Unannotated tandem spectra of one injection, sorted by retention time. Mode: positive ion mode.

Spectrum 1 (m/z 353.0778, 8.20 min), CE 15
strong (>30%): 105.070 115.055 120.883 121.101 131.085 143.087 147.117 182.883 184.889 187.972 197.130 211.152 215.182 219.111 255.181 263.179 288.185 337.173

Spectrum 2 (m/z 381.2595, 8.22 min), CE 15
strong (>30%): 101.999 142.074 143.085 189.932 210.850 224.073 271.186 343.116 353.261

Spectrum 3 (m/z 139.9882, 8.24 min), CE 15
strong (>30%): 102.957 107.103 109.036 114.092 114.906 115.899 118.130 122.883 132.842

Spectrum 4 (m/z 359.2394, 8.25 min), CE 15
strong (>30%): 359.241
weak (<5%): 147.118 179.818 184.885 184.893 233.971 236.267 247.182 262.757 266.094 293.298 310.066 327.935 327.975 330.122 354.684 355.973 357.122

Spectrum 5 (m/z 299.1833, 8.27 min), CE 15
strong (>30%): 143.083 158.189 161.129 165.979 166.980 171.858 186.224 199.874 203.001 215.130 216.885 218.878 224.066 238.051 243.153 258.182 285.135

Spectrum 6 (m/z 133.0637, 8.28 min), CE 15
strong (>30%): 119.037 126.961
medium (5-30%): 117.960

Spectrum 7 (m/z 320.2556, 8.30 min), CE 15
strong (>30%): 133.163 163.920 165.116 194.066 197.229 264.252 305.110 305.986 320.252
medium (5-30%): 122.976 137.984 189.011 196.977 205.810 253.725 283.051 297.190 297.206

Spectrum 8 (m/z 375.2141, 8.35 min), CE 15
strong (>30%): 105.072 129.071 204.826 213.122 227.893 255.234 279.169 375.215

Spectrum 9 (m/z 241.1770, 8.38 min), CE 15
strong (>30%): 105.080 110.078 115.892 119.121 120.018 134.072 161.088 170.946 182.036 185.935 185.981 194.925 198.150 201.090 213.103 220.229 220.271 225.137

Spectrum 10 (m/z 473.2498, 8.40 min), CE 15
strong (>30%): 142.898 187.152 208.001 256.075 262.228 275.201 311.254 347.270 357.671 371.288 415.078 431.126 454.240
medium (5-30%): 135.004 224.030

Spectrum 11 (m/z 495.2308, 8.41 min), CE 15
strong (>30%): 156.894 180.907 182.059 184.885 204.072 218.841 219.066 259.811 309.257 324.089 450.166 478.986

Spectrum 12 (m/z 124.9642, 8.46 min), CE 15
strong (>30%): 124.085

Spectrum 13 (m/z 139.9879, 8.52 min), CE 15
strong (>30%): 115.058 115.984 132.928

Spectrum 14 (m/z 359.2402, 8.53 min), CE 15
strong (>30%): 170.033 359.239
medium (5-30%): 137.060 144.983 157.101 175.997 202.204 220.988 281.081 352.392

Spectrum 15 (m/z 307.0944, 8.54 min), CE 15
strong (>30%): 134.871 148.111 149.122 173.082 186.077 199.794 215.083 218.098 225.117 240.085 249.132 288.786

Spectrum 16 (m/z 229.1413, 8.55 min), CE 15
strong (>30%): 106.079 107.070 115.962 149.094 151.099 154.068 171.096 190.112 200.109 201.052 212.065 229.140

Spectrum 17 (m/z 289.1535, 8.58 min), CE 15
strong (>30%): 133.090 133.131 140.916 142.953 150.987 186.919 200.971 207.071 208.206 246.224 264.723
medium (5-30%): 151.906 208.083 261.281 289.154

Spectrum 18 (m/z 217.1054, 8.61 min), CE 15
strong (>30%): 131.088 133.100 135.928 141.008 144.076 149.087 162.041 171.155 172.990 189.069 203.147
medium (5-30%): 136.982 137.917 161.091 188.103 217.102

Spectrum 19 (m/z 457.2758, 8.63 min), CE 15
strong (>30%): 457.276
weak (<5%): 313.161

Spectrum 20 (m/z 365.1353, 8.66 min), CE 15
strong (>30%): 226.987 324.323 365.133
medium (5-30%): 117.990 218.857 231.107 270.074 290.244 291.212 296.917 299.162

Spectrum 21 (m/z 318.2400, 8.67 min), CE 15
strong (>30%): 162.992 184.056 184.889 219.013 261.219 277.938 279.156
medium (5-30%): 119.960 155.071 158.178 202.128 276.234

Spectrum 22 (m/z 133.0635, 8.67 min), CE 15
strong (>30%): 132.054 132.057

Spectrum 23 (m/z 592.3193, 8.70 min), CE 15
strong (>30%): 592.318
medium (5-30%): 172.798 348.685 447.329 464.537 506.477 546.627 555.876 562.747 563.361 571.999
weak (<5%): 183.162 331.364 341.857 365.372 449.199 457.398 562.393

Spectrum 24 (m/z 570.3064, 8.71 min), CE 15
strong (>30%): 570.305
medium (5-30%): 265.923
weak (<5%): 126.065 243.119 305.207 331.410 338.982 371.746 390.846 435.217 443.693 444.439 449.429 506.232 523.270 528.991 552.938 557.129

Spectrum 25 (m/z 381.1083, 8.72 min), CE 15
strong (>30%): 100.073 142.072 165.875 181.839 193.099 210.265 282.828 288.912 292.157 307.138 313.995 376.743

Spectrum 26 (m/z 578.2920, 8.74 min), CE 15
strong (>30%): 120.986 194.877 236.029 288.126 316.142 316.960 337.218 342.913 347.350 354.976 357.415 378.375 404.165 434.397 489.577 503.267 521.741 563.178

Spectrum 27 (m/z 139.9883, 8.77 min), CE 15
strong (>30%): 100.958 110.040 115.055 115.791 119.789 122.458

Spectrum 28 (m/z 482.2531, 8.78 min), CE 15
strong (>30%): 160.118 173.153 229.780 255.134 262.137 268.970 270.077 278.267 341.313 342.405 359.843 360.752 411.139 417.172 426.295 442.294 451.729 470.253

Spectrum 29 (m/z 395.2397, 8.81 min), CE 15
strong (>30%): 161.999 199.077 201.050 349.232 395.237
medium (5-30%): 217.867 253.819 293.053 293.167 299.178 311.122 373.857 377.230

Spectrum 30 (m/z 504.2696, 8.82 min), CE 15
strong (>30%): 163.108 168.996 286.836 295.142 328.818 365.115 406.217 418.329 422.333 489.276
medium (5-30%): 216.836 281.053 416.385 449.274

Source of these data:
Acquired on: Waters SYNAPT G2-S
